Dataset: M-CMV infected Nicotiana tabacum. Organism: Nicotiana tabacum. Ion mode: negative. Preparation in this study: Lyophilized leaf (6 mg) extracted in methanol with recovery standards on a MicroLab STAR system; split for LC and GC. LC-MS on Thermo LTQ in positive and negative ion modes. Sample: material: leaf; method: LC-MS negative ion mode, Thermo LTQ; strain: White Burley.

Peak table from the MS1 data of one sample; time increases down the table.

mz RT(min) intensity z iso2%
437.2 1.11 1.0e3 1 -
419.2 1.11 6.7e2 1 -
216.1 1.11 6.4e2 - -
439.1 1.12 1.1e3 1 -
433.2 1.12 1.1e3 - -
989.2 1.12 6.4e2 - -
503.2 1.13 2.3e3 - -
254.5 1.13 1.3e3 - -
222.1 1.13 1.2e3 - -
259.1 1.14 1.2e3 - -
257.2 1.15 1.0e3 - -
100.1 1.17 2.4e3 - -
267.1 1.17 1.8e3 - -
313.1 1.17 1.6e3 - -
216.0 1.17 9.8e2 - -
473.2 1.17 7.7e2 1 -
494.2 1.17 5.1e2 - -
188.1 1.18 2.6e3 - -
281.2 1.18 2.3e3 - -
261.0 1.18 2.0e3 1 -
172.2 1.18 1.9e3 - -
494.8 1.18 1.7e3 - -
295.1 1.18 1.1e3 - -
303.1 1.18 8.2e2 1 -
260.1 1.18 6.9e2 - -
315.0 1.18 6.1e2 - -
405.1 1.18 5.8e2 - -
466.1 1.18 5.8e2 - -
359.1 1.18 5.2e2 - -
170.1 1.18 2.4e3 - -
302.1 1.18 1.3e3 - -
467.1 1.18 7.0e2 - -
236.3 1.19 1.1e3 - -
196.1 1.19 6.7e2 - -
237.8 1.19 5.8e2 - -
225.9 1.21 2.6e3 - -
90.2 1.21 2.4e3 - -
286.0 1.22 7.1e2 - -
190.1 1.23 7.8e2 - -
610.2 1.25 5.1e2 - -
274.0 1.26 2.0e3 1 -
282.3 1.26 9.2e2 - -
317.3 1.26 6.2e2 - -
419.2 1.26 6.0e2 1 -
433.1 1.27 2.3e3 1 -
216.0 1.27 1.7e3 - -
503.1 1.27 1.2e3 1 12
437.2 1.27 7.2e2 - -
328.0 1.27 5.8e2 - -
373.2 1.28 1.8e3 - -
459.0 1.28 1.4e3 1 9
319.4 1.28 5.7e2 - -
297.1 1.28 4.8e3 1 -
160.3 1.28 8.6e2 - -
217.1 1.29 3.2e3 - -
467.2 1.29 1.1e3 - -
108.1 1.29 9.9e2 - -
314.2 1.29 6.3e2 - -
208.1 1.30 4.3e3 - -
296.2 1.30 5.1e2 - -
300.1 1.31 3.1e3 1 -
236.7 1.31 2.0e3 - -
270.1 1.31 1.3e3 - -
170.0 1.32 3.5e3 - -
353.2 1.32 7.3e2 - -
243.3 1.32 7.1e2 - -
142.1 1.33 1.3e3 - -
247.2 1.33 1.1e3 - -
305.1 1.33 1.1e3 - -
328.4 1.33 7.8e2 - -
361.1 1.34 3.1e3 1 14
188.1 1.34 1.2e3 - -
611.3 1.34 7.4e2 - -
311.1 1.34 1.7e3 1 -
421.1 1.34 5.3e2 - -
662.0 1.35 1.0e3 - -
260.2 1.36 6.4e2 - -
435.1 1.36 6.1e2 - -
462.0 1.36 6.0e2 - -
342.8 1.37 3.4e3 - -
315.0 1.37 2.4e3 - -
234.2 1.37 1.8e3 - -
327.0 1.37 1.8e3 - -
509.3 1.37 1.6e3 - -
224.1 1.37 1.5e3 - -
260.9 1.37 1.5e3 - -
286.3 1.37 1.3e3 1 -
194.1 1.37 1.1e3 - -
419.2 1.37 7.0e2 - -
299.1 1.37 6.9e2 - -
399.1 1.38 3.2e3 1 22
522.1 1.38 1.3e3 1 -
415.2 1.38 1.3e3 - -
549.1 1.38 5.8e2 - -
455.2 1.38 5.3e2 - -
534.2 1.38 5.0e2 1 -
205.0 1.39 3.2e3 - -
267.1 1.39 2.6e3 1 -
309.1 1.39 1.3e3 - -
381.2 1.39 9.9e2 - -
